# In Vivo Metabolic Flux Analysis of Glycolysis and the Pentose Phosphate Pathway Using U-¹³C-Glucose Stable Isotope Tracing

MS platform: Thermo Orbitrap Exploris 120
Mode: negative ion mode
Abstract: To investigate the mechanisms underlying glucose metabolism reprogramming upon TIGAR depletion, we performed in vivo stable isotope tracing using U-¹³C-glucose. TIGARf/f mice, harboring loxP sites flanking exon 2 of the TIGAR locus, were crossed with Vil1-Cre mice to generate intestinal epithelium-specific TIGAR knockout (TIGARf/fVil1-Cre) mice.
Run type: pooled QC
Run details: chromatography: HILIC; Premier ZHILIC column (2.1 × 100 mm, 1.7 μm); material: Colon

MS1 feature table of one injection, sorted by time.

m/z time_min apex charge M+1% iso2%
884.4578 6.27 4.2e4 - - -
777.3841 6.27 4.1e4 - - -
1048.8369 6.27 4.0e4 - - -
784.8725 6.27 3.8e4 - - -
531.9007 6.27 3.8e4 - - -
442.9749 6.27 3.3e4 - - -
548.9058 6.27 3.2e4 - - -
609.9162 6.27 3.1e4 - - -
622.8518 6.27 2.8e4 - - -
917.0078 6.27 2.8e4 - - -
577.8346 6.27 2.5e4 - - -
450.0095 6.27 2.5e4 - - -
524.4353 6.27 2.2e4 2 84 -
909.9905 6.27 2.2e4 - - -
459.9133 6.27 2.1e4 - - -
502.4361 6.27 2.0e4 - - -
602.9068 6.28 2.7e5 1 24 21
1010.8801 6.28 2.1e5 - - -
580.9289 6.28 1.9e5 1 13 -
586.9331 6.28 1.8e5 1 21 20
542.8975 6.28 1.6e5 1 11 -
539.8780 6.28 1.6e5 1 30 -
754.9057 6.28 1.5e5 2 68 -
1004.8792 6.28 1.4e5 1 32 29
505.9303 6.28 1.3e5 - - -
523.9129 6.28 1.2e5 2 47 -
776.8838 6.28 1.1e5 - - -
501.9342 6.28 1.1e5 - - -
515.9252 6.28 9.6e4 2 35 -
652.1709 6.28 8.1e4 - - -
582.8861 6.28 8.1e4 - - -
764.3877 6.28 8.1e4 - - -
1011.8710 6.28 7.8e4 1 51 -
618.8879 6.28 7.2e4 - - -
758.4033 6.28 6.6e4 2 115 -
735.9285 6.28 6.5e4 - - -
1018.8663 6.28 6.5e4 1 82 -
516.9217 6.28 5.4e4 - - -
1032.8622 6.28 5.4e4 - - -
989.9573 6.28 5.0e4 - - -
703.9803 6.28 4.6e4 - - -
1023.8508 6.28 4.3e4 - - -
521.9835 6.28 4.1e4 - - -
424.9633 6.28 4.1e4 - - -
511.4191 6.28 4.0e4 - - -
522.4058 6.28 3.5e4 - - -
425.0023 6.28 3.5e4 - - -
610.8399 6.28 3.4e4 - - -
606.8790 6.28 3.2e4 - - -
795.8613 6.28 3.2e4 - - -
561.8609 6.28 3.1e4 - - -
1022.8500 6.28 3.0e4 - - -
406.9657 6.28 2.8e4 - - -
718.9410 6.28 2.6e4 - - -
646.9423 6.28 2.6e4 - - -
572.8990 6.28 2.2e4 - - -
400.9584 6.28 2.2e4 - - -
914.4266 6.28 2.1e4 - - -
929.2973 6.28 1.3e5 1 36 -
696.9571 6.28 8.6e4 1 31 21
640.8658 6.28 8.1e4 - - -
538.8813 6.28 5.7e4 - - -
415.0170 6.28 5.1e4 1 20 -
756.6527 6.28 4.9e4 - - -
447.9588 6.28 4.5e4 - - -
410.9139 6.28 4.5e4 - - -
690.9290 6.28 3.6e4 - - -
923.9216 6.28 3.4e4 - - -
516.4488 6.28 3.2e4 - - -
769.8908 6.28 2.9e4 - - -
734.9155 6.28 2.9e4 - - -
637.8547 6.28 2.5e4 - - -
757.1541 6.28 2.1e4 - - -
404.0699 6.28 2.0e4 - - -
405.0663 6.29 6.2e4 - - -
681.9383 6.29 4.8e4 1 48 -
942.8981 6.29 3.3e4 - - -
934.9106 6.29 3.2e4 - - -
450.9491 6.29 2.8e4 - - -
530.9067 6.29 2.5e4 - - -
662.8519 6.29 2.5e4 - - -
836.9716 6.30 1.7e5 1 20 -
896.9036 6.30 1.1e5 1 20 16
874.9253 6.30 8.7e4 1 25 -
407.1235 6.30 6.3e4 - - -
918.8827 6.30 5.9e4 - - -
534.9062 6.30 3.7e4 - - -
689.9284 6.30 3.3e4 - - -
700.9178 6.30 3.1e4 - - -
956.9147 6.30 2.3e4 - - -
869.9373 6.30 2.3e4 1 74 -
450.9711 6.31 1.7e5 1 11 -
880.9273 6.31 1.3e5 1 21 16
428.9670 6.31 8.8e4 2 38 -
538.9972 6.31 6.0e4 - - -
510.9179 6.31 5.1e4 - - -
566.6240 6.31 5.1e4 - - -
472.9632 6.31 4.8e4 - - -
412.9708 6.31 4.5e4 - - -
643.1163 6.31 4.4e4 - - -
439.9577 6.31 4.3e4 - - -
860.0000 6.31 3.7e4 - - -
902.9122 6.31 3.4e4 - - -
749.0980 6.31 3.3e4 - - -
430.9814 6.31 2.9e4 - - -
744.9706 6.31 2.0e5 1 21 14
434.9944 6.31 1.2e5 1 19 9
689.9995 6.31 1.1e5 1 21 16
750.9782 6.31 9.7e4 - - -
766.9499 6.31 9.7e4 - - -
1006.0557 6.31 7.4e4 1 24 -
456.9906 6.31 7.0e4 - - -
536.0699 6.31 6.3e4 1 16 -
788.9332 6.31 5.5e4 - - -
394.9602 6.31 4.9e4 - - -
826.9710 6.31 4.2e4 - - -
848.9535 6.31 3.7e4 - - -
864.9272 6.31 3.5e4 - - -
881.9770 6.31 3.3e4 1 35 -
772.9593 6.31 3.1e4 - - -
600.9508 6.31 3.0e4 - - -
1044.0088 6.31 2.7e4 - - -
601.9494 6.31 2.5e4 1 38 -
416.9081 6.31 2.5e4 - - -
782.9239 6.31 2.5e4 - - -
912.0626 6.31 2.4e4 - - -
793.9782 6.31 2.2e4 - - -
488.9355 6.31 2.1e4 - - -
903.9551 6.31 2.0e4 - - -
674.0275 6.32 2.3e5 1 20 5
627.0126 6.32 1.9e5 1 14 7
520.9860 6.32 1.2e5 - - -
1028.0357 6.32 5.8e4 1 24 -
460.1789 6.32 5.0e4 - - -
472.9507 6.32 4.6e4 - - -
516.9910 6.32 4.6e4 - - -
598.1781 6.32 3.7e4 - - -
711.9819 6.32 3.7e4 1 24 -
567.0019 6.32 3.2e4 - - -
582.9854 6.32 2.3e4 - - -
456.9742 6.32 2.3e4 1 40 -
478.9730 6.32 2.2e4 - - -
558.0514 6.32 2.2e4 - - -
640.1393 6.33 2.2e5 1 22 9
696.0094 6.33 4.0e4 1 23 -
542.9685 6.33 3.8e4 - - -
648.9949 6.33 3.7e4 - - -
547.0114 6.33 3.3e4 - - -
796.0276 6.34 1.9e5 1 23 8
818.0096 6.34 1.4e5 1 20 -
833.9826 6.34 5.6e4 - - -
440.9834 6.34 4.6e4 - - -
855.9644 6.34 3.4e4 - - -
839.9901 6.34 3.4e4 - - -
716.0251 6.35 2.8e4 - - -
947.9586 6.35 2.6e4 - - -
738.0056 6.35 2.5e4 - - -
473.4729 6.35 2.2e4 - - -
631.9819 6.35 6.7e4 1 18 -
647.9542 6.35 3.9e4 - - -
653.9631 6.35 2.6e4 - - -
669.9386 6.35 2.4e4 - - -
925.9861 6.35 2.3e4 - - -
482.2612 6.35 2.2e4 - - -
567.1259 6.35 2.2e4 - - -
949.0136 6.35 2.2e4 - - -
691.9150 6.35 2.1e4 - - -
885.0401 6.36 2.2e5 1 28 8
907.0204 6.36 1.4e5 1 25 -
561.9727 6.36 8.9e4 - - -
922.9952 6.36 6.3e4 1 33 19
944.9735 6.36 5.3e4 - - -
577.9476 6.36 5.3e4 - - -
929.0001 6.36 5.2e4 1 33 -
687.1906 6.36 3.8e4 1 21 -
464.9866 6.36 3.5e4 - - -
410.5633 6.36 3.4e4 2 36 -
656.0236 6.36 3.2e4 - - -
647.0641 6.36 2.9e4 - - -
625.0832 6.36 2.5e4 - - -
970.9890 6.36 2.4e4 - - -
709.1722 6.36 2.2e4 - - -
562.9665 6.36 2.0e4 - - -
501.9547 6.37 1.4e5 1 10 7
485.9810 6.37 1.3e5 1 12 -
583.9588 6.37 7.4e4 1 16 -
599.9314 6.37 6.8e4 1 14 -
545.9900 6.37 6.6e4 1 27 15
519.9937 6.37 4.6e4 - - -
543.9439 6.37 3.8e4 - - -
656.0184 6.37 3.7e4 1 27 -
498.9341 6.37 3.6e4 - - -
517.9284 6.37 3.3e4 - - -
541.9422 6.37 3.1e4 - - -
888.1031 6.37 2.7e4 - - -
621.9131 6.37 2.7e4 - - -
689.9654 6.37 2.5e4 1 63 49
718.0397 6.37 2.3e4 - - -
966.9555 6.37 2.3e4 - - -
740.0224 6.37 2.2e4 - - -
609.9609 6.37 2.1e4 - - -
866.1229 6.38 7.6e4 1 34 -
653.1544 6.38 6.7e4 1 25 -
414.9712 6.39 2.1e4 - - -
881.0694 6.40 4.3e4 - - -
728.9970 6.40 4.0e4 - - -
809.0009 6.40 2.3e4 - - -
787.0208 6.41 9.1e4 - - -
711.0273 6.41 8.1e4 1 26 54
753.0769 6.41 7.5e4 1 29 -
693.0648 6.41 6.9e4 - - -
727.0003 6.41 6.8e4 - - -
677.0897 6.41 6.5e4 - - -
789.0163 6.41 5.3e4 1 34 -
610.0426 6.41 5.2e4 - - -
749.0568 6.41 4.3e4 - - -
802.9933 6.41 3.4e4 - - -
737.0976 6.41 3.1e4 - - -
871.6034 6.41 2.5e4 2 110 -
882.5922 6.41 2.3e4 - - -
943.0867 6.41 2.2e4 - - -
671.0835 6.42 1.6e5 1 41 26
679.0509 6.42 1.1e5 2 51 -
678.0534 6.42 1.1e5 2 62 -
661.0828 6.42 1.1e5 2 41 -
769.0514 6.42 7.4e4 - - -
1013.0897 6.42 4.6e4 - - -
697.0313 6.42 4.2e4 - - -
465.9832 6.42 3.7e4 - - -
850.1288 6.42 3.6e4 - - -
751.0517 6.42 3.6e4 - - -
687.5403 6.42 3.5e4 - - -
709.0096 6.42 3.2e4 - - -
861.0869 6.42 3.2e4 - - -
504.2630 6.42 3.2e4 1 47 -
804.9890 6.42 3.1e4 - - -
732.0958 6.42 3.0e4 - - -
1014.5897 6.42 2.9e4 2 134 -
686.0399 6.42 2.4e4 - - -
475.0757 6.42 2.3e4 - - -
873.1046 6.42 2.3e4 - - -
650.5943 6.43 1.3e5 1 68 22
765.0367 6.43 1.1e5 1 31 59
667.5634 6.43 1.0e5 - - -
658.0790 6.43 9.0e4 2 72 -
996.1145 6.43 6.8e4 - - -
859.0894 6.43 6.1e4 - - -
995.1141 6.43 5.3e4 - - -
1003.5981 6.43 4.8e4 2 117 -
747.0713 6.43 4.4e4 - - -
1006.1042 6.43 3.2e4 - - -
709.1120 6.43 1.6e5 - - -
668.5632 6.43 1.4e5 1 67 40
985.1259 6.43 1.0e5 2 90 -
662.0817 6.43 9.8e4 2 50 -
887.1686 6.43 7.0e4 - - -
1002.0966 6.43 5.3e4 1 88 105
496.9869 6.43 3.7e4 - - -
750.0552 6.43 2.6e4 - - -
661.1241 6.44 8.8e4 - - -
856.3165 6.44 5.0e4 - - -
631.0587 6.45 6.7e4 - - -
946.6779 6.45 3.4e4 - - -
538.0211 6.45 1.2e5 - - -
973.6381 6.45 6.6e4 2 189 -
946.1773 6.45 6.5e4 - - -
482.1013 6.46 2.0e5 1 32 -
543.0550 6.46 3.4e4 - - -
641.0899 6.47 1.4e5 - - -
593.1338 6.47 1.1e5 - - -
540.0159 6.47 6.5e4 - - -
439.0812 6.47 5.8e4 - - -
710.1149 6.47 4.6e4 - - -
797.1377 6.47 4.0e4 - - -
613.0526 6.47 3.8e4 - - -
973.1367 6.48 9.9e4 - - -
713.0691 6.49 1.1e5 - - -
409.0425 6.49 3.5e4 - - -
643.0889 6.49 2.7e4 - - -
601.0094 6.49 2.7e5 1 17 -
616.9812 6.49 1.2e5 1 30 -
543.1581 6.49 6.5e4 - - -
879.1701 6.49 6.1e4 - - -
403.9843 6.49 4.8e4 - - -
569.0563 6.49 2.5e4 - - -
794.2083 6.50 1.0e5 1 43 -
638.9620 6.50 7.4e4 - - -
622.9910 6.50 5.6e4 - - -
660.0805 6.50 4.1e4 - - -
841.1741 6.51 1.0e5 1 40 53
731.0944 6.51 9.8e4 1 43 -
769.0524 6.51 9.4e4 - - -
807.2280 6.51 8.2e4 1 50 -
785.2542 6.51 7.9e4 1 39 -
662.0826 6.51 6.0e4 - - -
747.0724 6.51 5.9e4 - - -
775.1162 6.51 5.0e4 - - -
787.0218 6.51 4.7e4 - - -
733.0510 6.51 3.7e4 - - -
569.5513 6.51 3.1e4 - - -
789.0162 6.51 2.9e4 - - -
753.0767 6.52 1.0e5 1 32 25
687.0546 6.52 1.0e5 - - -
845.1880 6.52 9.3e4 1 37 30
863.1553 6.52 6.3e4 1 56 55
709.0413 6.52 6.2e4 - - -
727.0009 6.52 5.0e4 - - -
661.5856 6.52 4.2e4 - - -
851.1960 6.52 4.2e4 1 47 -
823.2052 6.52 4.0e4 1 63 -
916.2669 6.52 2.7e4 - - -
504.9437 6.52 2.3e4 - - -
943.1635 6.52 2.2e4 - - -
728.9985 6.52 2.1e4 - - -
693.0656 6.52 1.5e5 1 26 21
829.2129 6.52 9.2e4 1 48 18
867.1712 6.52 6.1e4 1 40 24
711.0298 6.52 4.9e4 - - -
775.0625 6.52 4.9e4 1 35 -
737.0993 6.52 3.1e4 - - -
432.1731 6.52 2.6e4 - - -
885.1403 6.52 2.5e4 - - -
681.0575 6.52 2.2e4 - - -
961.1324 6.52 2.1e4 - - -
677.0903 6.53 1.2e5 1 34 -
648.2356 6.53 4.5e4 - - -
448.0034 6.53 4.1e4 - - -
460.1792 6.53 3.9e4 - - -
883.1443 6.53 2.7e4 - - -
813.0192 6.53 2.7e4 - - -
889.1563 6.53 2.4e4 - - -
879.1265 6.53 2.3e4 - - -
504.2634 6.54 5.6e4 1 31 -
791.0366 6.54 4.8e4 - - -
527.9724 6.55 4.0e4 1 16 -
645.0040 6.55 2.0e4 - - -
463.9994 6.56 2.6e4 - - -
929.2981 6.57 7.1e4 1 39 17
1010.3674 6.57 3.2e4 1 41 17
1030.3461 6.57 2.8e4 1 42 35
718.1488 6.59 3.3e4 1 27 18
704.2087 6.62 3.3e4 1 23 -
401.9971 6.63 2.6e4 - - -
724.7221 6.65 7.0e4 2 57 -
996.3520 6.66 2.5e4 1 44 -
464.0981 6.69 4.3e4 - - -
486.0818 6.69 4.0e4 1 20 -
895.1653 6.70 3.9e4 - - -
447.0789 6.71 2.4e4 2 42 -
579.9452 6.77 3.4e4 1 11 -
519.9332 6.78 2.0e5 1 10 9
650.0522 6.78 1.8e5 1 30 18
402.0108 6.78 1.3e5 1 11 4
672.0342 6.78 1.2e5 1 34 16
585.9507 6.78 1.0e5 1 23 16
525.9416 6.78 1.0e5 1 13 -
601.9237 6.78 1.0e5 1 21 23
688.0088 6.78 8.2e4 1 28 21
623.9062 6.78 7.4e4 1 18 17
492.9617 6.78 4.5e4 2 40 -
639.8855 6.78 4.0e4 1 20 25
484.0019 6.78 3.2e4 1 26 -
522.9308 6.78 2.9e4 2 39 -
709.9982 6.78 2.9e4 - - -
514.9427 6.78 2.8e4 2 44 -
511.9398 6.78 2.7e4 2 31 -
791.9945 6.78 2.6e4 1 34 -
392.9037 6.78 2.6e4 1 21 21
666.0287 6.78 2.5e4 1 17 -
754.0352 6.78 2.2e4 1 41 -
856.0940 6.78 2.2e4 1 43 30
617.9039 6.78 2.1e4 - - -
986.9344 6.78 2.0e4 1 40 -
541.9171 6.79 1.0e5 1 9 10
607.9293 6.79 3.6e4 1 21 15
770.0102 6.79 3.0e4 1 31 26
557.8891 6.79 2.2e4 - - -
661.8747 6.79 2.2e4 - - -
807.9684 6.79 2.1e4 1 31 33
504.4498 6.79 2.0e4 - - -
525.0201 6.86 2.4e4 1 17 -
422.0875 6.88 1.1e5 1 17 5
444.0706 6.89 2.6e4 - - -
668.0630 6.91 3.3e4 - - -
822.1242 6.94 2.4e4 - - -
584.9127 7.15 3.5e4 - - -
857.3964 7.15 2.8e4 - - -
739.8998 7.15 2.3e4 1 43 -
561.4282 7.15 2.3e4 1 40 -
690.0587 7.15 2.2e4 1 40 -
603.9017 7.16 6.2e4 - - -
570.9235 7.16 3.4e4 2 40 -
828.4271 7.16 2.7e4 2 64 -
723.9210 7.16 2.5e4 1 42 -
625.9570 7.16 1.1e5 1 30 22
551.9455 7.16 8.3e4 2 37 -
679.8864 7.16 8.2e4 1 26 -
701.8703 7.16 6.2e4 1 24 26
664.9143 7.16 4.9e4 - - -
838.4185 7.16 2.5e4 2 77 -
